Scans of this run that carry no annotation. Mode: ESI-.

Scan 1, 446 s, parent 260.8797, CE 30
LARGE, >33%:
204.913	203.086	202.079
MEDIUM, 8-33%:
201.073
SMALL, <8%:
222.924	220.888	205.920	204.936	155.187

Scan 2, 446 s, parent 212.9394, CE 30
LARGE, >33%:
203.086	202.079
MEDIUM, 8-33%:
201.071	174.984	148.113	64.970
SMALL, <8%:
197.999	194.901	192.994	156.940	156.914	146.099	141.002	95.858	92.051	80.076	78.959	74.994	49.910

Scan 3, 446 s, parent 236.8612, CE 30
LARGE, >33%:
236.861	72.970
MEDIUM, 8-33%:
95.986	60.993
SMALL, <8%:
203.086	202.079	116.929

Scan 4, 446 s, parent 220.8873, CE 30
LARGE, >33%:
220.887	56.996
MEDIUM, 8-33%:
203.086	202.079	178.984	72.970
SMALL, <8%:
201.071	95.985	80.012	60.993	59.985

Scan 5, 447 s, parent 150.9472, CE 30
LARGE, >33%:
150.947	94.981	64.572
MEDIUM, 8-33%:
104.366	49.601	41.316

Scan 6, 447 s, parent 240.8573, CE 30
LARGE, >33%:
203.086	202.079
MEDIUM, 8-33%:
240.858	225.026	224.029	223.109	201.071	93.018	74.968	72.970
SMALL, <8%:
214.910	202.102	170.082	166.909	141.067	116.072

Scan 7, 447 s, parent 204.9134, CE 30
LARGE, >33%:
204.914	203.087	202.079	56.996
MEDIUM, 8-33%:
201.071
SMALL, <8%:
202.102	72.970

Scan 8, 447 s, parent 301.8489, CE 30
LARGE, >33%:
203.086	202.079
MEDIUM, 8-33%:
201.070
SMALL, <8%:
284.995	220.889

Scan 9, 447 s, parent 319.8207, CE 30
LARGE, >33%:
203.086	202.079
MEDIUM, 8-33%:
236.861	201.072
SMALL, <8%:
202.102	195.176	120.928	94.049

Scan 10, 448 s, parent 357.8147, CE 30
LARGE, >33%:
220.887
MEDIUM, 8-33%:
236.861	203.086	202.079
SMALL, <8%:
238.899	201.072

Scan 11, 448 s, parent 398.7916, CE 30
LARGE, >33%:
342.825	220.887	204.913	203.086	202.079
MEDIUM, 8-33%:
201.071
SMALL, <8%:
360.836	222.923	220.912	184.104	83.873	61.988

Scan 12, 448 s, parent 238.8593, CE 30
LARGE, >33%:
238.859	223.028	74.968	72.970
MEDIUM, 8-33%:
202.079	97.984	95.986	60.993
SMALL, <8%:
224.029	203.086	156.941	91.022	59.985

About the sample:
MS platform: Thermo Orbitrap Exploris 120
Run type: pooled QC
Sample: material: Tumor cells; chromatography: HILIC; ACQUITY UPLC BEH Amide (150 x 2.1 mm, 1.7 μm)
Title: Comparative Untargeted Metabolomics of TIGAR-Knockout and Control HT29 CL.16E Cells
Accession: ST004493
